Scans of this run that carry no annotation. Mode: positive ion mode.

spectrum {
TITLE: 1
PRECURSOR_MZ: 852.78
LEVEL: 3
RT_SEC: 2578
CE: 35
peak_mz | Relative intensity %
695.1099 | 100
787.3663 | 68
768.6458 | 32
796.2255 | 20
843.8015 | 16
788.2022 | 16
769.3021 | 11
841.6063 | 11
639.0351 | 10
674.5106 | 10
}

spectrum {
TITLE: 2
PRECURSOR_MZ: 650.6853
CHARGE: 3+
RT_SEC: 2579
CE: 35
peak_mz | Relative intensity %
852.8629 | 100
817.0603 | 37
817.6648 | 26
568.9373 | 15
247.0865 | 6
}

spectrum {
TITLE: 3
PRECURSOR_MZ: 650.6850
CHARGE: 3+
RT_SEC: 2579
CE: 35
peak_mz | Relative intensity %
852.7012 | 100
817.1588 | 68
568.8621 | 17
247.0627 | 4
1882.3572 | 4
}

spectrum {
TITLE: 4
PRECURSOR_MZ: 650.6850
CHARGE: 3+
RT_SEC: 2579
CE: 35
peak_mz | Relative intensity %
852.7976 | 100
817.2859 | 61
568.9836 | 25
853.5630 | 18
818.1139 | 13
247.0683 | 7
545.3318 | 4
}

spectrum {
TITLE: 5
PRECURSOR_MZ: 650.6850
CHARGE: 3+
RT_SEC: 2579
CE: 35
peak_mz | Relative intensity %
852.8962 | 100
817.3384 | 66
853.6985 | 38
569.1234 | 28
818.2073 | 22
247.0169 | 7
318.1213 | 4
1890.7406 | 4
}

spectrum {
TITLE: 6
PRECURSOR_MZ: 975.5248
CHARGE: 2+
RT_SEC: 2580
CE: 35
peak_mz | Relative intensity %
852.7976 | 100
817.0207 | 97
817.6646 | 95
910.3072 | 44
695.1727 | 34
1937.4309 | 33
1388.7937 | 30
808.3232 | 23
788.3762 | 21
751.6333 | 20
}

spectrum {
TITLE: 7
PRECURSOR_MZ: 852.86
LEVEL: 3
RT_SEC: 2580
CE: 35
peak_mz | Relative intensity %
787.1792 | 100
694.9244 | 82
768.7299 | 74
695.5748 | 46
843.8474 | 30
686.1961 | 25
759.8342 | 24
796.1968 | 18
722.4772 | 18
656.7049 | 16
}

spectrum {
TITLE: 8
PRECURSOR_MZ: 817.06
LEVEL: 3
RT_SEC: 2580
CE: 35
peak_mz | Relative intensity %
695.1826 | 100
686.3973 | 17
752.1373 | 14
629.6534 | 12
717.3631 | 8
751.4685 | 7
768.6158 | 7
742.8487 | 6
785.3830 | 5
807.9419 | 5
}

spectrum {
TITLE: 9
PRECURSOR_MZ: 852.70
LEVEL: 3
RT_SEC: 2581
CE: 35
peak_mz | Relative intensity %
695.1184 | 100
787.1655 | 84
768.7209 | 62
843.7250 | 21
817.1232 | 15
629.4902 | 13
686.4908 | 12
722.5372 | 12
665.6028 | 11
778.3917 | 10
}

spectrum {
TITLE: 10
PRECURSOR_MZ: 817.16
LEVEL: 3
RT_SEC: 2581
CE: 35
peak_mz | Relative intensity %
695.1857 | 100
751.6013 | 25
629.6252 | 12
686.8412 | 12
686.1214 | 11
808.2938 | 8
768.4401 | 5
717.5262 | 5
742.9464 | 4
}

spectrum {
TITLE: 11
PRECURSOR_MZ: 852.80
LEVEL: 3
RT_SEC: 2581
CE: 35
peak_mz | Relative intensity %
695.1458 | 100
787.2946 | 53
768.6588 | 51
722.5594 | 17
843.9233 | 15
686.6624 | 14
778.7647 | 13
817.1068 | 12
703.3682 | 11
629.3845 | 10
}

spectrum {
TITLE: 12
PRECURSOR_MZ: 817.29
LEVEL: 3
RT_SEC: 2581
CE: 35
peak_mz | Relative intensity %
695.1248 | 100
751.6485 | 25
629.7105 | 19
686.7122 | 16
687.6511 | 14
696.2101 | 8
808.5305 | 8
582.4332 | 6
731.3904 | 5
602.5807 | 5
}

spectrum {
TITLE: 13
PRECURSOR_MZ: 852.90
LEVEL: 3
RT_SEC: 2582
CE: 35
peak_mz | Relative intensity %
695.2380 | 100
787.2903 | 57
768.9467 | 56
788.0368 | 35
686.6223 | 22
778.6516 | 19
796.2225 | 15
696.0578 | 14
760.5826 | 12
843.9888 | 11
}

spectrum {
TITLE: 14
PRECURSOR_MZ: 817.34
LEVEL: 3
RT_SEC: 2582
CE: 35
peak_mz | Relative intensity %
695.2253 | 100
751.7928 | 33
629.9102 | 24
696.0702 | 21
687.3073 | 11
768.8630 | 11
752.6409 | 11
686.2065 | 10
718.4894 | 8
760.5598 | 7
}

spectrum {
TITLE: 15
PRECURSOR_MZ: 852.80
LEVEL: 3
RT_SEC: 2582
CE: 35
peak_mz | Relative intensity %
694.9233 | 100
768.5493 | 99
787.1328 | 57
695.6161 | 49
723.0746 | 28
843.9908 | 26
796.3793 | 25
769.2039 | 17
686.7772 | 16
731.6888 | 15
}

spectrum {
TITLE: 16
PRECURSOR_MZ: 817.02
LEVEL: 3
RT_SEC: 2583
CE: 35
peak_mz | Relative intensity %
695.2092 | 100
751.6978 | 20
686.3956 | 15
629.7570 | 15
687.1490 | 11
760.3857 | 6
717.4126 | 6
800.1144 | 6
689.2509 | 5
808.6639 | 5
}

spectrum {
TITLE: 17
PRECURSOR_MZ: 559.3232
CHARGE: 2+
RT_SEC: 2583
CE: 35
peak_mz | Relative intensity %
476.9343 | 100
905.6177 | 80
468.2699 | 78
322.3345 | 30
779.3623 | 26
459.7015 | 18
462.8123 | 18
662.5239 | 17
435.4100 | 17
796.4940 | 16
}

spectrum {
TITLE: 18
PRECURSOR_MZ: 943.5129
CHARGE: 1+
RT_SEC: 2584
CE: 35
peak_mz | Relative intensity %
795.3785 | 100
812.3829 | 81
794.4981 | 77
778.4867 | 26
682.3087 | 20
926.4047 | 18
715.3632 | 17
925.4573 | 14
585.4364 | 12
908.4785 | 12
}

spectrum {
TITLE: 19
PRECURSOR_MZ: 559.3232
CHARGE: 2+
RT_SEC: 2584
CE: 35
peak_mz | Relative intensity %
476.9723 | 100
468.4257 | 69
905.5540 | 44
322.2407 | 20
906.5837 | 19
779.3824 | 17
459.7876 | 15
435.4527 | 12
462.9487 | 12
952.6768 | 10
}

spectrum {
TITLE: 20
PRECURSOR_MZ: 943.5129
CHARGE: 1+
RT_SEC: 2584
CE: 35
peak_mz | Relative intensity %
795.4391 | 100
812.4433 | 66
794.4902 | 54
796.4138 | 35
813.4418 | 28
778.4029 | 22
926.4505 | 18
715.3696 | 17
682.3149 | 14
585.3768 | 12
}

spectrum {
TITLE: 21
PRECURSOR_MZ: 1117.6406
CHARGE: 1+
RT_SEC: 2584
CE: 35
peak_mz | Relative intensity %
970.6301 | 100
1100.8153 | 44
662.4827 | 34
952.6567 | 33
1099.7944 | 13
888.4672 | 8
666.5757 | 6
645.5761 | 6
779.3234 | 6
1082.6604 | 6
}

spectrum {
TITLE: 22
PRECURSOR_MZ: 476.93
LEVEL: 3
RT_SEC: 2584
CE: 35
peak_mz | Relative intensity %
468.3064 | 100
459.8953 | 84
462.8539 | 42
454.3714 | 20
420.3548 | 17
459.1182 | 11
411.7475 | 8
450.8559 | 6
244.1910 | 5
418.7350 | 5
}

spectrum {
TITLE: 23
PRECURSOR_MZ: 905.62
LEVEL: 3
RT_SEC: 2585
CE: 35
peak_mz | Relative intensity %
888.6690 | 100
758.5906 | 86
887.9225 | 63
662.5789 | 53
740.4424 | 26
889.7055 | 17
723.6160 | 11
548.9572 | 9
741.8041 | 8
759.4886 | 8
}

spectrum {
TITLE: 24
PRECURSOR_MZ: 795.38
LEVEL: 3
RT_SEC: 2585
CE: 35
peak_mz | Relative intensity %
778.5071 | 100
777.6572 | 43
682.3469 | 26
567.3004 | 23
584.3882 | 23
681.3425 | 15
471.2065 | 11
665.2868 | 11
776.7516 | 9
760.4561 | 8
}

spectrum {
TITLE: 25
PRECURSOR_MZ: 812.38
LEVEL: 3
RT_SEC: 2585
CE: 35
peak_mz | Relative intensity %
794.4569 | 100
795.4724 | 88
778.4100 | 16
567.4138 | 14
681.3354 | 10
777.4224 | 9
456.3237 | 8
585.2435 | 7
552.3278 | 6
584.4379 | 5
}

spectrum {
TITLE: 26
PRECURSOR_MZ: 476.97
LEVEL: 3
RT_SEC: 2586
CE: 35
peak_mz | Relative intensity %
468.3219 | 100
459.8391 | 66
462.9325 | 25
420.2577 | 23
454.2507 | 21
455.0165 | 19
460.4730 | 15
412.1007 | 10
410.4784 | 5
342.2751 | 5
}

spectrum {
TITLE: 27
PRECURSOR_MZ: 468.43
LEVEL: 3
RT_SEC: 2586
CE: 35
peak_mz | Relative intensity %
460.0040 | 100
445.9648 | 68
454.2740 | 46
459.2742 | 27
455.0070 | 13
418.6874 | 12
411.7895 | 10
270.3337 | 8
420.3177 | 7
451.0280 | 7
}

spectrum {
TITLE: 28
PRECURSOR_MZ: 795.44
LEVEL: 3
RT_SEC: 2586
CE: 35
peak_mz | Relative intensity %
778.4227 | 100
777.6469 | 62
682.3539 | 31
665.2569 | 19
567.3323 | 17
471.3183 | 14
568.3329 | 12
760.4868 | 11
584.3796 | 10
681.3170 | 10
}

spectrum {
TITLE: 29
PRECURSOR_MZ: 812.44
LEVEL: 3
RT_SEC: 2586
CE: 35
peak_mz | Relative intensity %
794.4859 | 100
795.4874 | 81
778.3654 | 23
567.4445 | 13
584.5276 | 8
681.4226 | 6
549.3361 | 5
456.4377 | 5
699.2914 | 5
777.2782 | 5
}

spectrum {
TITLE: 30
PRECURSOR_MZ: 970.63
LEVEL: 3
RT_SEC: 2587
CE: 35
peak_mz | Relative intensity %
953.4053 | 100
515.5273 | 70
553.2475 | 21
666.6179 | 21
648.9656 | 16
621.4489 | 15
741.6475 | 15
536.0533 | 14
341.2432 | 13
683.2472 | 13
}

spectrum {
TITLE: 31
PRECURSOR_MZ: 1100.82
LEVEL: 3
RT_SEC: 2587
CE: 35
peak_mz | Relative intensity %
953.5824 | 100
935.5559 | 64
1083.6665 | 60
645.3531 | 39
649.4116 | 23
1082.6527 | 22
663.1706 | 18
819.6354 | 16
744.4023 | 15
517.6102 | 15
}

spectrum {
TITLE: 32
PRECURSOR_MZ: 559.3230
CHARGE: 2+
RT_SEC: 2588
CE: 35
peak_mz | Relative intensity %
468.3750 | 100
476.8022 | 90
905.5826 | 84
322.2209 | 34
779.4048 | 27
462.9526 | 26
435.3384 | 24
662.5298 | 23
952.5827 | 19
477.4631 | 17
}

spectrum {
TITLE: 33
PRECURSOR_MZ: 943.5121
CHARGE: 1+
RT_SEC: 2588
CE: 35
peak_mz | Relative intensity %
794.5956 | 100
795.4093 | 96
812.3674 | 87
778.3989 | 30
926.4203 | 24
682.2971 | 22
925.4306 | 19
715.3519 | 18
908.4246 | 15
585.3633 | 13
}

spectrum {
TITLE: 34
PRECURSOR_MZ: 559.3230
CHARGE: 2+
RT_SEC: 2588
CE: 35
peak_mz | Relative intensity %
476.9214 | 100
468.4480 | 86
905.6323 | 60
322.3531 | 28
906.6042 | 20
435.3526 | 17
779.3691 | 17
796.3438 | 16
462.9862 | 15
459.7366 | 13
}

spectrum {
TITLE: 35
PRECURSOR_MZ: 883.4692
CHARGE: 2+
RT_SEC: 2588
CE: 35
peak_mz | Relative intensity %
1522.7841 | 100
1523.8296 | 64
1303.7094 | 44
734.2145 | 41
1304.8223 | 26
1059.5759 | 26
652.3977 | 21
1060.5703 | 13
783.6320 | 10
707.3668 | 10
}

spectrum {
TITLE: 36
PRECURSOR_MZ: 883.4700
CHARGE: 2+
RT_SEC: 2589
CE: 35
peak_mz | Relative intensity %
1522.7573 | 100
1303.7323 | 43
733.9300 | 27
1059.5741 | 26
652.3950 | 20
1523.8127 | 13
707.4998 | 8
810.5796 | 7
1223.6085 | 6
1060.7014 | 6
}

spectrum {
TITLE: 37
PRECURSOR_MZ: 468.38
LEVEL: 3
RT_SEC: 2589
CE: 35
peak_mz | Relative intensity %
459.9398 | 100
454.2918 | 82
445.8511 | 58
459.2680 | 27
410.7046 | 14
454.8943 | 13
411.8447 | 11
446.6341 | 10
418.7888 | 6
450.9055 | 4
}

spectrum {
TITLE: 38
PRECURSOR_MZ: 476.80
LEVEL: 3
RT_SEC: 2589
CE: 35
peak_mz | Relative intensity %
468.2127 | 100
459.7261 | 93
454.2814 | 47
462.8868 | 39
420.5368 | 12
213.0018 | 10
411.9106 | 9
418.7294 | 6
460.5794 | 6
370.7489 | 6
}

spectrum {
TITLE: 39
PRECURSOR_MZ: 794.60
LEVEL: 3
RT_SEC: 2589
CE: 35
peak_mz | Relative intensity %
567.2863 | 100
584.3615 | 68
777.5474 | 45
776.4007 | 37
681.2805 | 35
471.3115 | 29
778.4174 | 23
454.2282 | 17
636.3781 | 17
664.2368 | 14
}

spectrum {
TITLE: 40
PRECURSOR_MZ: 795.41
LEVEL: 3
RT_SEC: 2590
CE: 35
peak_mz | Relative intensity %
778.5151 | 100
777.6412 | 52
682.3989 | 27
567.4236 | 26
664.2879 | 17
760.4986 | 13
584.4390 | 11
681.4678 | 10
471.3188 | 8
776.3726 | 8
}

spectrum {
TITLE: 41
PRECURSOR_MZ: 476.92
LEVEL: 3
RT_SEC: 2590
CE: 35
peak_mz | Relative intensity %
459.8054 | 100
468.3652 | 81
462.8957 | 50
420.3807 | 33
454.2917 | 30
456.6361 | 15
454.9313 | 13
463.5657 | 12
460.5146 | 10
427.8876 | 4
}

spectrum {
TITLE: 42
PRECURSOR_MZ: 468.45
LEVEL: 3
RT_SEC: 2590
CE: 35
peak_mz | Relative intensity %
459.6810 | 100
454.3269 | 61
446.1142 | 51
460.5473 | 22
411.7619 | 16
362.2708 | 6
402.8185 | 5
}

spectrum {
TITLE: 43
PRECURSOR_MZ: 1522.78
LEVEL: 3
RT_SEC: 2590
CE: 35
peak_mz | Relative intensity %
1504.7714 | 100
1505.8474 | 91
1494.7455 | 80
1115.6843 | 44
1278.6647 | 34
1477.8579 | 24
1359.8739 | 19
1487.6439 | 19
1423.8374 | 18
1476.6656 | 16
}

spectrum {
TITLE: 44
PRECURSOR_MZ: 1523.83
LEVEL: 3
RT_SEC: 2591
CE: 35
peak_mz | Relative intensity %
1505.8046 | 100
1504.8671 | 67
1494.7147 | 52
1495.7418 | 44
1506.8339 | 40
1115.5779 | 30
1279.0657 | 20
1477.8710 | 19
1359.6764 | 16
1424.7091 | 16
}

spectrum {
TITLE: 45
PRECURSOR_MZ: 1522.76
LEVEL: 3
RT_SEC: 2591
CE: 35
peak_mz | Relative intensity %
1504.8057 | 100
1494.7916 | 88
1505.8961 | 51
1278.7533 | 31
1115.6980 | 27
1423.6948 | 18
1359.7759 | 14
909.3934 | 14
1476.9728 | 13
1023.4901 | 9
}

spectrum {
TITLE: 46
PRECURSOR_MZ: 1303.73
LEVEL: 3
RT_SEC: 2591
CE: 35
peak_mz | Relative intensity %
1060.7500 | 100
1059.5754 | 71
1286.6552 | 27
816.6095 | 26
1042.7325 | 26
1285.8400 | 18
1043.6338 | 10
1032.4396 | 8
746.5713 | 8
947.4126 | 5
}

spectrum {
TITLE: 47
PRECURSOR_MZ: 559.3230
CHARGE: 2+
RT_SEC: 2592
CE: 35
peak_mz | Relative intensity %
476.9000 | 100
468.3390 | 80
905.6037 | 74
322.2501 | 27
779.3267 | 21
435.4250 | 19
459.7943 | 17
796.3919 | 17
952.6828 | 16
454.4777 | 16
}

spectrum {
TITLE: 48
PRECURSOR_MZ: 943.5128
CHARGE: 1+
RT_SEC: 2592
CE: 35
peak_mz | Relative intensity %
795.3913 | 100
812.3716 | 77
794.4783 | 75
778.3691 | 28
715.4389 | 23
682.3466 | 19
926.3788 | 18
925.4230 | 14
908.5035 | 14
567.2451 | 13
}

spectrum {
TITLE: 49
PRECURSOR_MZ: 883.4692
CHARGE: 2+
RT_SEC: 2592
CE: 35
peak_mz | Relative intensity %
1522.7782 | 100
1523.9066 | 68
1303.6801 | 50
734.1268 | 42
652.6088 | 33
1059.5669 | 28
1304.7115 | 24
1060.6704 | 16
783.5847 | 12
707.3500 | 9
}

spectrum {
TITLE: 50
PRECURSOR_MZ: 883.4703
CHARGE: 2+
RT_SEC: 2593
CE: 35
peak_mz | Relative intensity %
1522.8031 | 100
1303.6749 | 38
734.0052 | 28
1059.5719 | 28
652.3714 | 21
1523.8667 | 11
783.4579 | 8
707.5019 | 7
1223.6917 | 7
1060.5654 | 6
}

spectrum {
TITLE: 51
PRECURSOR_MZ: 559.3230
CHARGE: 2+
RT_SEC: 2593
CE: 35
peak_mz | Relative intensity %
476.9955 | 100
468.4163 | 87
905.6434 | 46
322.3436 | 21
906.6650 | 17
435.3643 | 17
463.0209 | 15
459.8224 | 14
796.4954 | 14
952.5767 | 12
}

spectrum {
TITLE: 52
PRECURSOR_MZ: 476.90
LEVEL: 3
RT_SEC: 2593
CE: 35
peak_mz | Relative intensity %
468.2664 | 100
459.6476 | 92
454.4381 | 62
420.2879 | 39
462.8873 | 30
427.3822 | 26
460.4218 | 11
463.5279 | 7
355.4753 | 7
468.8851 | 7
}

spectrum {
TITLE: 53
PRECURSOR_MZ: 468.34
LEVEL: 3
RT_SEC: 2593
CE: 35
peak_mz | Relative intensity %
459.8244 | 100
454.3909 | 96
445.9519 | 32
418.9265 | 16
411.7446 | 11
445.1515 | 6
410.4643 | 6
450.3959 | 6
425.7867 | 5
437.0714 | 4
}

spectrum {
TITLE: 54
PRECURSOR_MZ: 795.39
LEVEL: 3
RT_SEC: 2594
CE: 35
peak_mz | Relative intensity %
778.5246 | 100
777.6599 | 46
567.4114 | 32
682.3544 | 18
471.1363 | 14
584.3406 | 13
665.3260 | 12
776.6861 | 12
681.1365 | 11
664.2748 | 10
}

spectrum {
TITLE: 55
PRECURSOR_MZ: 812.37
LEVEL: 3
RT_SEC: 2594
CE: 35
peak_mz | Relative intensity %
794.4815 | 100
795.4205 | 79
778.3080 | 29
681.0839 | 9
777.3433 | 8
567.5801 | 7
456.2227 | 6
584.4464 | 6
767.3978 | 5
682.1580 | 5
}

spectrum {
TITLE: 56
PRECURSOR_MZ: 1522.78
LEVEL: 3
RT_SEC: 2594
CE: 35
peak_mz | Relative intensity %
1504.8794 | 100
1505.8741 | 61
1494.7821 | 48
1278.6155 | 38
1423.7445 | 25
1487.6583 | 13
1115.6636 | 12
1476.6086 | 10
1477.7203 | 8
1359.8575 | 6
}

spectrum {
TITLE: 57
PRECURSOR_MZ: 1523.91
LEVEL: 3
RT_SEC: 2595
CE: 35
peak_mz | Relative intensity %
1505.7731 | 100
1495.9498 | 49
1494.8417 | 32
1506.8884 | 31
1504.7661 | 29
1278.7019 | 21
1478.7433 | 18
1361.1005 | 18
1424.9692 | 15
1279.7852 | 14
}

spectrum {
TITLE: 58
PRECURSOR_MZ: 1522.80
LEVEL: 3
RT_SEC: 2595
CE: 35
peak_mz | Relative intensity %
1504.7565 | 100
1505.8993 | 67
1494.8500 | 52
1278.6460 | 38
1423.9000 | 16
1115.5288 | 15
1359.7687 | 13
1487.2831 | 12
1260.7761 | 12
616.3857 | 9
}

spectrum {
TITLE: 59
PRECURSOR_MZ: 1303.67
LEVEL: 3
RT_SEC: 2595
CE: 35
peak_mz | Relative intensity %
1060.5573 | 100
1059.5222 | 56
1286.7444 | 32
1042.6471 | 30
1285.6323 | 24
816.5367 | 21
1043.5443 | 20
979.6200 | 10
1041.7935 | 9
1249.6097 | 8
}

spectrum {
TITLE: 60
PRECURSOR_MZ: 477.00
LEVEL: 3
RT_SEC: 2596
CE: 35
peak_mz | Relative intensity %
468.2048 | 100
460.0042 | 65
420.2798 | 34
462.8772 | 34
454.4542 | 25
463.5579 | 23
459.2080 | 12
469.1217 | 9
445.8438 | 8
228.0209 | 7
}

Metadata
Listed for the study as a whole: food metagenome, blank sample
Acquired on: LTQ-FT (Thermo Fisher Scientific)
Sample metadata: organism: food metagenome; food: Cheeses (processed)
Study: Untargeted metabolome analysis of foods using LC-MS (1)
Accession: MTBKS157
